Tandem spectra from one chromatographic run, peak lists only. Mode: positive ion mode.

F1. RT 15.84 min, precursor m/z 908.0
(428.9 100.0)  (358.4 77.9)  (429.8 73.5)  (354.8 44.8)  (360.3 41.7)  (430.8 35.9)  (359.4 27.0)  (372.5 23.9)  (355.7 23.9)  (342.4 22.7)  (344.4 21.6)  (356.7 21.1)  (298.3 16.2)  (326.0 15.7)  (325.1 14.9)  (461.3 14.3)  (387.1 11.7)  (340.7 10.7)  (671.4 10.1)  (343.4 8.7)  (503.1 8.5)  (281.4 8.4)  (299.5 8.4)  (861.2 7.3)  (284.7 6.9)  (875.4 6.4)  (845.1 6.1)  (460.7 5.8)

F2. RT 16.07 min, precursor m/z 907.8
(428.8 100.0)  (358.5 87.5)  (429.8 59.2)  (354.8 51.2)  (356.0 50.4)  (359.6 28.6)  (340.9 26.6)  (342.6 20.9)  (325.2 20.7)  (372.6 18.7)  (357.6 16.8)  (312.6 15.0)  (343.6 14.8)  (281.1 14.3)  (430.8 14.0)  (360.6 13.7)  (326.0 11.6)  (286.6 10.7)  (299.5 10.5)  (461.6 10.3)  (387.6 9.6)  (296.9 9.2)  (504.6 8.3)  (284.5 6.6)  (285.6 6.5)  (297.9 5.3)  (357.0 5.3)  (374.3 5.2)

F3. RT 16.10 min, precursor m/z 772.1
(556.6 100.0)  (728.2 59.2)  (703.4 31.7)  (717.4 23.6)  (753.9 23.2)  (772.1 18.8)  (359.1 17.6)  (658.9 17.2)  (704.8 15.7)  (740.2 14.3)  (690.4 8.5)  (755.3 6.9)  (696.7 6.5)  (627.4 5.4)

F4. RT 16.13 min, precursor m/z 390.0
(269.9 100.0)  (342.8 87.1)  (166.6 86.4)  (276.8 34.9)  (390.4 34.2)  (306.2 27.0)  (322.1 17.6)  (375.6 13.3)  (264.4 12.7)  (330.9 8.1)  (290.4 4.8)

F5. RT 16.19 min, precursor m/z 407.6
(278.7 100.0)  (166.6 72.7)  (149.0 48.7)  (390.5 41.6)  (294.6 35.8)  (220.3 25.1)  (276.5 22.6)  (346.9 21.9)  (180.7 21.2)  (226.6 17.8)  (392.6 17.1)  (132.9 12.6)  (259.4 5.2)

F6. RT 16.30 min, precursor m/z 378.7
(249.9 100.0)  (361.7 51.8)  (361.0 20.3)  (281.4 6.3)  (301.0 3.9)  (378.4 2.6)  (358.6 1.9)  (164.8 1.1)

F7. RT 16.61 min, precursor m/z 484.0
(466.1 100.0)  (465.2 24.7)  (445.1 21.0)  (388.4 15.1)  (370.7 11.3)  (482.0 10.3)  (315.8 9.2)  (227.3 7.8)  (368.9 3.4)  (341.0 3.1)

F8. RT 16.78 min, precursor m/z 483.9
(466.0 100.0)  (301.0 23.4)  (412.7 23.1)  (302.8 22.4)  (342.4 21.5)  (451.1 18.6)  (370.9 15.5)  (296.1 10.8)  (456.2 6.8)  (318.8 6.6)

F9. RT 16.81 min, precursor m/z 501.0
(466.1 100.0)  (484.4 98.4)  (497.8 85.2)  (391.1 61.6)  (430.4 57.0)  (219.3 46.8)  (465.3 42.6)  (380.5 36.4)  (487.6 35.6)  (247.4 27.3)  (420.4 24.6)  (482.2 23.3)  (206.0 21.9)  (419.1 18.5)  (474.1 18.5)  (407.7 17.4)  (464.4 16.3)  (483.2 16.1)  (265.5 11.8)  (299.2 10.6)  (382.3 10.4)  (339.8 9.3)  (459.3 8.9)  (397.0 6.9)

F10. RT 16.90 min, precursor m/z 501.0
(484.1 100.0)  (466.3 37.0)  (465.3 29.7)  (501.4 28.1)  (367.2 20.7)  (387.4 19.7)  (232.9 18.2)  (370.7 15.8)  (464.3 15.5)  (482.9 15.4)  (488.9 13.7)  (237.6 13.4)  (228.9 12.8)  (174.8 12.5)  (472.1 10.4)  (481.9 9.6)  (409.5 9.6)  (338.0 7.5)  (251.8 7.4)  (206.1 7.3)  (473.4 6.7)  (341.0 5.1)  (375.6 5.1)  (408.7 4.8)  (279.7 4.8)  (202.1 4.1)  (357.0 4.0)  (426.9 4.0)

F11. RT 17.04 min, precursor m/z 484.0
(466.2 100.0)  (482.1 32.0)  (247.6 25.6)  (465.6 25.2)  (315.1 13.3)  (473.8 12.7)  (360.4 12.2)  (171.5 10.3)  (352.7 8.0)  (430.0 4.9)  (188.0 4.9)  (388.5 4.7)

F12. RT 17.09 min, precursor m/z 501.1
(466.1 100.0)  (483.9 97.1)  (464.6 35.4)  (482.9 32.4)  (465.3 18.6)  (486.3 14.5)  (242.2 13.1)  (448.3 11.1)  (409.5 9.6)  (205.8 8.8)  (501.4 7.6)  (293.8 6.7)  (466.7 6.3)  (219.7 5.9)  (423.7 4.6)  (397.2 4.3)  (445.5 3.8)  (351.3 3.2)  (491.1 2.7)  (411.9 2.5)  (498.4 2.5)

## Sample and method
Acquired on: LCQ Advantage
Study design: Pseudomonas aeruginosa PA14 was grown with or without the bile acid taurolithocholic acid (TLCA) to see how it alters specialized metabolism. Extracts were separated into fractions A-G and analysed by tandem MS, with media-only and media plus TLCA controls.
Sample: treatment: taurolithocholic acid (TLCA); run type: medium control
Data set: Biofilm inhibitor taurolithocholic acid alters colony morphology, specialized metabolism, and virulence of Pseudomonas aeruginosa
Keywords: Bile acids, biofilms, taurolithocholic acid
